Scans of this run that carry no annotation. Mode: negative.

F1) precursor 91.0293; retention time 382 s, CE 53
mz,intensity
51.5019,24
52.3216,20
58.0631,21
58.5418,25
70.3382,23
91.0294,100

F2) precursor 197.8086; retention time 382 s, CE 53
mz,intensity
52.2397,29
55.8357,33
60.2706,38
66.9186,32
70.2336,37
73.3433,40
77.2509,34
114.7703,44
126.4368,40
162.8408,100

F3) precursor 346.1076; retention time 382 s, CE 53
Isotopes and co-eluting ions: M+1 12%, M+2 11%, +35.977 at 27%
mz,intensity
50.8329,28
63.5086,25
69.4535,28
73.9356,27
119.3446,31
128.6176,33
346.1076,100

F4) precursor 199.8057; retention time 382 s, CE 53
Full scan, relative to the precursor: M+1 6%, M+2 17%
mz,intensity
71.0122,69
83.9943,68
162.8405,74
164.8373,100

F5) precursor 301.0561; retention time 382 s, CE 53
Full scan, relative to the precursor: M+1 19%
mz,intensity
51.7174,41
60.5595,39
83.6502,59
91.9743,100
126.6310,48
218.0488,52

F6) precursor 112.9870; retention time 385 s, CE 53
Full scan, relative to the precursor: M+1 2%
mz,intensity
56.9582,43
68.9959,100
91.9725,70
91.9773,76

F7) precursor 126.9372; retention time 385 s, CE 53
mz,intensity
52.4664,87
55.2842,84
87.6270,100

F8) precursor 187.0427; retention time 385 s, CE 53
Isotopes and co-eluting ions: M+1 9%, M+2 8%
mz,intensity
64.0484,15
91.9743,34
115.0221,100
187.0429,84

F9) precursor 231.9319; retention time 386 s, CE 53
mz,intensity
57.7763,57
69.9797,68
84.5568,65
90.3406,58
127.2968,64
142.6582,100
143.5614,73
166.6654,66

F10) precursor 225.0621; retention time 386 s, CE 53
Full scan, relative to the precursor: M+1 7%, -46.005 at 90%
mz,intensity
91.9748,100
115.0964,55
147.1754,70
216.1567,70

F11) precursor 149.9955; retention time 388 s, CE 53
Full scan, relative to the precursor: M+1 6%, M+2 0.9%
mz,intensity
74.9068,50
82.9919,57
102.9553,58
149.9955,100

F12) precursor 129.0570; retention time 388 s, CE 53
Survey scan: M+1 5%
mz,intensity
53.6929,72
56.4711,73
60.4885,75
64.9000,76
76.3332,75
86.4122,77
87.1120,100
91.9752,99

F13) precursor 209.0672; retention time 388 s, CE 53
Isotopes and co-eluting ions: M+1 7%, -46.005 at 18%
mz,intensity
65.1732,98
91.9756,100
92.7376,89
95.8837,99

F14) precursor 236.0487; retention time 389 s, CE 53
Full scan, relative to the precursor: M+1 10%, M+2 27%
mz,intensity
91.9733,100
188.2300,70
233.2306,59
236.0491,72

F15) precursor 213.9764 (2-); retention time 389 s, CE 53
mz,intensity
79.9579,100
91.9750,75
113.8005,42
117.0362,56
128.2495,42
134.0205,90
173.9982,51
268.0367,57
321.8349,50
323.2692,47

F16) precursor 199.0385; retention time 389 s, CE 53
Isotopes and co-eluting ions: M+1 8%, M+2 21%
mz,intensity
63.0828,40
71.9217,41
72.0240,39
72.0470,39
74.0601,41
75.9121,45
81.9717,39
81.9764,47
90.1171,46
91.9715,47
91.9764,100
92.1285,46
96.9277,40
126.0044,47
140.1747,38
146.9521,52
151.8738,50
171.8779,43
173.1046,40
182.1327,40
183.0698,40
192.9808,45

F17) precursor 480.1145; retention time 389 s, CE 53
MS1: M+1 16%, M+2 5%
mz,intensity
61.9882,100
64.9041,21
74.0685,23
204.9100,29
239.1681,27
283.0661,30

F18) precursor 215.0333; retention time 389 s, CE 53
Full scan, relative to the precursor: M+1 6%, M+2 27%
mz,intensity
91.9757,100
99.0165,63
140.0805,60
148.9062,61

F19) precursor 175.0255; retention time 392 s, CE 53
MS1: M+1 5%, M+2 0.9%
mz,intensity
58.3484,14
65.4380,12
69.0346,18
70.7311,14
87.0093,100
91.2124,14
105.2641,15
126.4392,15
144.0155,14

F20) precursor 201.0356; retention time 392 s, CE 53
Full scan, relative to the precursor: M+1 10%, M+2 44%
mz,intensity
50.6806,79
75.6147,93
97.4619,84
124.8711,87
134.0335,100
185.4718,88

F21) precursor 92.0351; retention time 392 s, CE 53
mz,intensity
59.6453,23
80.7585,28
92.0353,100

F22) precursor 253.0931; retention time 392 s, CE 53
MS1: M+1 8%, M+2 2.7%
mz,intensity
89.0251,100
119.8807,31
211.8756,38
248.2727,33

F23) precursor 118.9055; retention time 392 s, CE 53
mz,intensity
72.9933,100
75.0090,69
91.9747,26
112.9286,16

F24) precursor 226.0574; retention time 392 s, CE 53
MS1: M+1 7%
mz,intensity
57.9521,37
61.9883,88
70.0265,38
77.0320,45
91.9731,100

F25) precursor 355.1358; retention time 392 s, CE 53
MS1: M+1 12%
mz,intensity
61.9882,100
91.9754,36
210.0426,32
242.7447,32
338.7960,30

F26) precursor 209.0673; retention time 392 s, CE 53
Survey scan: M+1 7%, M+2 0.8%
mz,intensity
79.9578,100
120.9190,61
163.9694,83
173.9571,63

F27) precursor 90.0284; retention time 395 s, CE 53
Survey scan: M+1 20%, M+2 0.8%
mz,intensity
52.6867,3
53.2994,4
54.3264,3
66.1916,4
78.9495,3
90.0285,100

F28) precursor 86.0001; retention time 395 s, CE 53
mz,intensity
51.9761,20
73.0240,22
83.0450,23
86.0002,100

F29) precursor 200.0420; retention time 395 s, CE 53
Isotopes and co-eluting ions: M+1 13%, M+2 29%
mz,intensity
76.3395,85
86.1672,87
90.5603,90
93.5297,81
155.9587,90
159.6497,100

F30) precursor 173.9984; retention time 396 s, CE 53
mz,intensity
54.6675,23
54.8544,28
56.1360,25
74.6099,30
79.9578,100
94.2434,28
97.2055,30
122.7288,27
125.1015,27
169.6293,31

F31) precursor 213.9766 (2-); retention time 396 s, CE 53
mz,intensity
63.0240,21
65.0032,14
68.7287,5
71.3426,5
75.5795,6
76.9707,6
79.9578,100
84.0454,7
107.0151,9
110.8364,6
117.0360,39
118.0395,7
134.0203,39
134.5224,9
151.0055,7
173.9987,29
174.5000,14
239.8907,7
248.4278,7
268.0381,30
269.0408,11
372.5349,6

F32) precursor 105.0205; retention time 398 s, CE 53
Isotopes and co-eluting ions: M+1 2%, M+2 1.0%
mz,intensity
59.0137,18
72.9932,42
75.0089,29
105.0205,100

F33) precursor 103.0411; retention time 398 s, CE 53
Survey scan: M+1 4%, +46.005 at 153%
mz,intensity
50.9775,22
57.0343,60
59.0137,42
76.0449,21
89.1026,22
91.9733,30
103.0412,100

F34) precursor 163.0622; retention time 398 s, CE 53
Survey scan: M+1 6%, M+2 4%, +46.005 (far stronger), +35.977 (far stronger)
mz,intensity
54.0796,17
66.0099,29
79.9577,100
106.0300,94
111.9681,22

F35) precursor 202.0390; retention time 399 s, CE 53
mz,intensity
63.1522,100
63.2793,71

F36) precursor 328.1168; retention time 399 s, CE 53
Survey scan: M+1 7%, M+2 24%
mz,intensity
66.1950,72
66.4656,79
70.9678,84
91.9759,95
125.1145,81
135.2824,80
146.3763,100

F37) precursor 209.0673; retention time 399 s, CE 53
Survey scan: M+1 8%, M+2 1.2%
mz,intensity
50.9582,47
53.9355,58
68.0142,70
86.8948,63
91.9755,100

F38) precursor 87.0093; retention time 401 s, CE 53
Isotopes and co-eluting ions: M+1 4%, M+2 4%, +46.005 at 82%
mz,intensity
61.2141,29
61.2500,27
68.7248,29
74.1724,21
87.0094,100

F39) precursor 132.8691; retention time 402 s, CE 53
mz,intensity
58.9806,7
71.0139,73
72.9932,22
115.0049,100
132.8691,40

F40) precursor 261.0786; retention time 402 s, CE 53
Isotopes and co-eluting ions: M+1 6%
mz,intensity
89.1190,19
115.0223,43
122.9985,16
124.9714,18
219.0010,19
261.0783,100

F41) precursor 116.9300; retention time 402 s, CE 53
mz,intensity
53.9159,9
71.0504,12
73.0296,21
99.9268,100
116.9302,68

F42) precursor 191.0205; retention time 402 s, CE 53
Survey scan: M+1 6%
mz,intensity
51.9904,62
59.2315,59
85.0299,100
92.8089,62
131.6459,68
139.7696,70

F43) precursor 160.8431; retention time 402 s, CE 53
mz,intensity
53.9802,54
100.5017,56
151.5374,63
160.8429,100

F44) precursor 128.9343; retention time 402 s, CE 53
mz,intensity
50.0546,66
53.0012,64
66.0074,64
73.9679,75
91.9756,100

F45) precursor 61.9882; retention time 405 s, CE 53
mz,intensity
61.9883,100

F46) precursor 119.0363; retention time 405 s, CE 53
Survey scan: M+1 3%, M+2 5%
mz,intensity
50.0040,7
72.9933,62
75.0090,33
111.1283,12
119.0365,100

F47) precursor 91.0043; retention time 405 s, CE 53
mz,intensity
72.0351,99
88.0308,100
88.0361,94

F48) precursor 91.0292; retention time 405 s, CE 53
mz,intensity
56.0244,25
58.3584,20
58.9601,19
59.1673,21
65.8334,23
70.1565,26
91.0294,100

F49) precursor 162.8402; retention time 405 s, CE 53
mz,intensity
50.9901,31
63.9893,31
134.9520,33
162.8401,100

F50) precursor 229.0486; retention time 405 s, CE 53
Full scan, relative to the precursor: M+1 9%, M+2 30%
mz,intensity
52.0890,88
56.2852,86
59.4897,84
72.1285,86
85.1336,92
103.6917,100
133.2116,92
170.4106,92

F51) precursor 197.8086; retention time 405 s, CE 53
mz,intensity
106.0601,17
160.8431,41
162.8400,100
197.8090,33

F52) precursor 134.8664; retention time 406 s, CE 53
mz,intensity
63.9430,35
99.1171,33
125.0854,42
134.8669,100

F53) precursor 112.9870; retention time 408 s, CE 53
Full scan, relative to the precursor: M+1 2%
mz,intensity
62.0629,24
68.9958,100
87.9296,28
97.9585,25

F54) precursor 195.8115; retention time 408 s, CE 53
mz,intensity
73.0581,13
83.0113,12
83.9978,12
117.8561,13
160.8433,100
195.8115,44

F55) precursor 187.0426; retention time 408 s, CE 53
mz,intensity
67.2787,14
72.1130,16
85.7292,14
88.6566,14
102.9003,14
115.0221,100
120.3222,15
187.0430,97

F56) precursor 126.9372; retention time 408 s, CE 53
mz,intensity
67.9666,44
79.2572,50
82.9464,75
91.9737,100
121.2338,52
124.7806,75

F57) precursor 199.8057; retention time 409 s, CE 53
mz,intensity
55.0190,53
57.3621,57
79.3443,67
83.1920,66
85.8513,61
110.3426,66
146.6846,64
155.7572,60
162.8404,100
164.8362,96
191.2762,62

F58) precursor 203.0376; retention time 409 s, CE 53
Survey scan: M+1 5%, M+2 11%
mz,intensity
55.9137,34
115.0220,100
118.0520,41
203.0380,100

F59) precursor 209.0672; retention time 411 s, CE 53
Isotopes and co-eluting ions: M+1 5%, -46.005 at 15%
mz,intensity
58.2621,81
92.5357,81
103.1665,100
124.2040,97

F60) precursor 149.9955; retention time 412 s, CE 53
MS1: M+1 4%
mz,intensity
50.7517,22
60.2362,29
68.2401,25
82.8405,29
91.9732,100
100.9252,30
124.3885,31
125.0551,29

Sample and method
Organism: Rattus norvegicus
Mass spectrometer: Thermo Q Exactive Orbitrap
Study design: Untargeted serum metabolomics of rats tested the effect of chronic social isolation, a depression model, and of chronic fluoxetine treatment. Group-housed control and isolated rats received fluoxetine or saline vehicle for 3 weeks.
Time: 3 weeks treatment
Treatment: vehicle (saline)
Material: serum
Health: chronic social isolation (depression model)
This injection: group: Chronic social isolation
Data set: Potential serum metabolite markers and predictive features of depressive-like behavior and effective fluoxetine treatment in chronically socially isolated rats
